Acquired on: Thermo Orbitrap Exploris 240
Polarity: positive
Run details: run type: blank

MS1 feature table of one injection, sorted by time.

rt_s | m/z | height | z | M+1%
590 | 183.066 | 4.8e3 | - | -
590 | 143.019 | 4.7e3 | - | -
592 | 131.961 | 6.3e3 | - | -
592 | 225.003 | 5.6e3 | - | -
592 | 166.053 | 5.5e3 | - | -
592 | 236.910 | 5.1e3 | - | -
592 | 164.078 | 3.8e3 | - | -
592 | 362.957 | 3.7e3 | - | -
594 | 121.966 | 1.2e5 | - | -
594 | 199.170 | 7.2e3 | - | -
594 | 198.995 | 5.7e3 | - | -
594 | 164.971 | 4.5e3 | - | -
595 | 227.657 | 1.2e4 | - | -
595 | 206.149 | 1.0e4 | - | -
595 | 202.071 | 5.4e3 | - | -
595 | 146.977 | 4.8e3 | - | -
595 | 157.079 | 4.7e3 | - | -
595 | 386.848 | 3.7e3 | - | -
597 | 238.944 | 6.9e3 | - | -
597 | 130.966 | 5.5e3 | - | -
597 | 250.949 | 4.4e3 | - | -
597 | 201.159 | 4.3e3 | - | -
597 | 226.888 | 3.8e3 | - | -
599 | 272.113 | 1.8e4 | - | -
599 | 148.096 | 9.6e3 | - | -
599 | 374.857 | 9.1e3 | - | -
599 | 392.900 | 5.2e3 | - | -
599 | 236.916 | 4.2e3 | - | -
599 | 262.904 | 3.9e3 | - | -
599 | 186.111 | 3.5e3 | - | -
601 | 195.132 | 6.1e3 | - | -
601 | 227.906 | 5.4e3 | - | -
601 | 194.886 | 5.0e3 | - | -
601 | 162.934 | 4.4e3 | - | -
601 | 255.111 | 4.2e3 | - | -
601 | 169.169 | 3.9e3 | - | -
603 | 157.088 | 4.6e3 | - | -
603 | 303.168 | 4.5e3 | - | -
603 | 126.127 | 3.6e3 | - | -
605 | 283.185 | 6.3e3 | - | -
605 | 128.956 | 4.6e3 | - | -
605 | 139.127 | 4.6e3 | - | -
605 | 146.984 | 4.6e3 | - | -
605 | 140.005 | 4.5e3 | - | -
605 | 349.014 | 4.1e3 | - | -
605 | 322.909 | 3.9e3 | - | -
605 | 758.221 | 3.8e3 | - | -
605 | 496.420 | 3.4e3 | - | -
607 | 189.052 | 4.6e3 | - | -
607 | 233.088 | 4.5e3 | - | -
607 | 363.310 | 3.4e3 | - | -
607 | 382.847 | 3.3e3 | - | -
611 | 162.129 | 1.3e4 | - | -
611 | 248.090 | 7.7e3 | - | -
611 | 161.967 | 5.7e3 | - | -
611 | 136.021 | 3.6e3 | - | -
613 | 233.078 | 2.7e4 | - | -
613 | 280.954 | 8.4e3 | - | -
613 | 214.064 | 6.0e3 | - | -
613 | 248.062 | 5.9e3 | - | -
613 | 216.054 | 5.5e3 | - | -
613 | 185.048 | 4.7e3 | - | -
613 | 159.082 | 4.6e3 | - | -
613 | 128.143 | 3.8e3 | - | -
615 | 321.131 | 2.1e4 | - | -
615 | 175.985 | 2.0e4 | - | -
615 | 220.970 | 9.6e3 | - | -
615 | 286.918 | 8.1e3 | - | -
615 | 166.053 | 7.1e3 | - | -
615 | 207.992 | 5.8e3 | - | -
615 | 200.946 | 5.3e3 | - | -
615 | 225.002 | 5.2e3 | - | -
615 | 202.073 | 3.9e3 | - | -
615 | 289.126 | 3.9e3 | - | -
615 | 185.974 | 3.3e3 | - | -
617 | 183.061 | 2.4e4 | - | -
617 | 166.051 | 2.1e4 | - | -
617 | 227.656 | 1.2e4 | - | -
617 | 158.972 | 6.4e3 | - | -
617 | 217.098 | 6.0e3 | - | -
617 | 196.155 | 5.9e3 | - | -
617 | 377.848 | 5.6e3 | - | -
617 | 193.918 | 5.5e3 | - | -
617 | 393.209 | 5.5e3 | - | -
617 | 233.106 | 3.8e3 | - | -
619 | 300.121 | 5.2e4 | 1 | 12
619 | 185.046 | 9.3e3 | - | -
619 | 194.900 | 9.1e3 | - | -
619 | 139.988 | 8.0e3 | - | -
619 | 199.080 | 6.8e3 | - | -
619 | 199.038 | 6.1e3 | - | -
619 | 219.006 | 5.4e3 | - | -
619 | 201.999 | 5.3e3 | - | -
619 | 236.945 | 5.0e3 | - | -
619 | 158.977 | 4.2e3 | - | -
619 | 179.030 | 4.2e3 | - | -
621 | 184.045 | 1.5e5 | - | -
621 | 196.918 | 1.3e5 | - | -
621 | 158.996 | 1.0e5 | - | -
621 | 277.104 | 4.9e4 | 1 | 9
621 | 138.968 | 2.6e4 | - | -
621 | 217.038 | 2.3e4 | - | -
621 | 256.939 | 2.1e4 | - | -
621 | 262.981 | 1.6e4 | - | -
621 | 247.003 | 1.6e4 | - | -
621 | 165.000 | 1.5e4 | - | -
621 | 201.060 | 1.1e4 | - | -
621 | 365.157 | 1.1e4 | - | -
621 | 141.039 | 1.0e4 | - | -
621 | 195.918 | 1.0e4 | - | -
621 | 186.994 | 8.8e3 | - | -
621 | 194.917 | 7.6e3 | - | -
621 | 167.033 | 7.0e3 | - | -
621 | 302.974 | 5.7e3 | - | -
621 | 182.036 | 4.6e3 | - | -
621 | 305.942 | 4.5e3 | - | -
621 | 255.955 | 4.1e3 | - | -
621 | 182.992 | 3.6e3 | - | -
622 | 180.978 | 7.5e4 | - | -
622 | 182.066 | 6.6e4 | - | -
622 | 158.012 | 6.4e4 | - | -
622 | 237.944 | 4.3e4 | - | -
622 | 142.035 | 4.2e4 | - | -
622 | 198.043 | 3.6e4 | - | -
622 | 254.959 | 1.7e4 | - | -
622 | 186.042 | 1.1e4 | - | -
622 | 278.921 | 1.0e4 | - | -
622 | 215.058 | 8.4e3 | - | -
622 | 143.994 | 7.3e3 | - | -
622 | 226.005 | 7.0e3 | - | -
622 | 184.063 | 6.7e3 | - | -
622 | 143.018 | 6.6e3 | - | -
622 | 140.005 | 6.1e3 | - | -
622 | 198.970 | 5.6e3 | - | -
622 | 236.910 | 5.1e3 | - | -
622 | 260.906 | 4.9e3 | - | -
624 | 167.048 | 3.1e4 | - | -
624 | 260.871 | 5.8e3 | - | -
624 | 385.254 | 5.8e3 | - | -
624 | 233.069 | 4.1e3 | - | -
624 | 154.977 | 3.7e3 | - | -
626 | 204.939 | 1.1e4 | - | -
626 | 310.903 | 7.7e3 | - | -
626 | 164.016 | 7.4e3 | - | -
626 | 324.859 | 6.5e3 | - | -
626 | 390.831 | 5.3e3 | - | -
626 | 352.968 | 4.5e3 | - | -
626 | 423.274 | 4.3e3 | - | -
628 | 195.126 | 4.5e4 | - | -
628 | 268.893 | 2.4e4 | - | -
628 | 162.928 | 2.0e4 | - | -
628 | 239.141 | 1.8e4 | - | -
628 | 308.886 | 1.4e4 | - | -
628 | 284.867 | 1.0e4 | - | -
628 | 136.949 | 8.2e3 | - | -
628 | 358.879 | 7.8e3 | - | -
628 | 188.961 | 7.6e3 | - | -
628 | 286.996 | 7.4e3 | - | -
628 | 123.040 | 6.8e3 | - | -
628 | 218.895 | 6.4e3 | - | -
628 | 310.957 | 6.3e3 | - | -
628 | 270.965 | 5.4e3 | - | -
628 | 414.850 | 5.1e3 | - | -
630 | 202.921 | 3.4e4 | - | -
630 | 380.874 | 2.4e4 | - | -
630 | 396.848 | 1.6e4 | - | -
630 | 186.943 | 1.5e4 | - | -
630 | 228.954 | 1.1e4 | - | -
630 | 208.938 | 1.1e4 | - | -
630 | 462.820 | 8.6e3 | - | -
630 | 292.908 | 8.4e3 | - | -
630 | 139.126 | 8.1e3 | - | -
630 | 120.972 | 7.3e3 | - | -
630 | 268.947 | 7.2e3 | - | -
630 | 226.936 | 6.9e3 | - | -
630 | 250.949 | 6.7e3 | - | -
630 | 224.912 | 5.9e3 | - | -
630 | 128.957 | 5.8e3 | - | -
630 | 164.127 | 5.7e3 | - | -
630 | 200.893 | 5.2e3 | - | -
630 | 316.920 | 5.1e3 | - | -
630 | 334.918 | 5.1e3 | - | -
630 | 398.872 | 4.2e3 | - | -
630 | 366.835 | 3.5e3 | - | -
632 | 446.846 | 1.2e4 | - | -
632 | 241.154 | 1.1e4 | - | -
632 | 372.829 | 7.9e3 | - | -
632 | 144.065 | 5.6e3 | - | -
632 | 486.838 | 4.8e3 | - | -
632 | 356.913 | 4.6e3 | - | -
634 | 182.165 | 1.3e5 | 1 | 4
634 | 183.149 | 9.9e4 | - | -
634 | 210.196 | 6.6e4 | - | -
634 | 223.191 | 3.8e4 | - | -
634 | 125.107 | 3.1e4 | - | -
634 | 169.085 | 2.8e4 | - | -
634 | 212.128 | 2.3e4 | - | -
634 | 148.096 | 2.2e4 | - | -
634 | 143.154 | 2.0e4 | - | -
634 | 140.107 | 2.0e4 | - | -
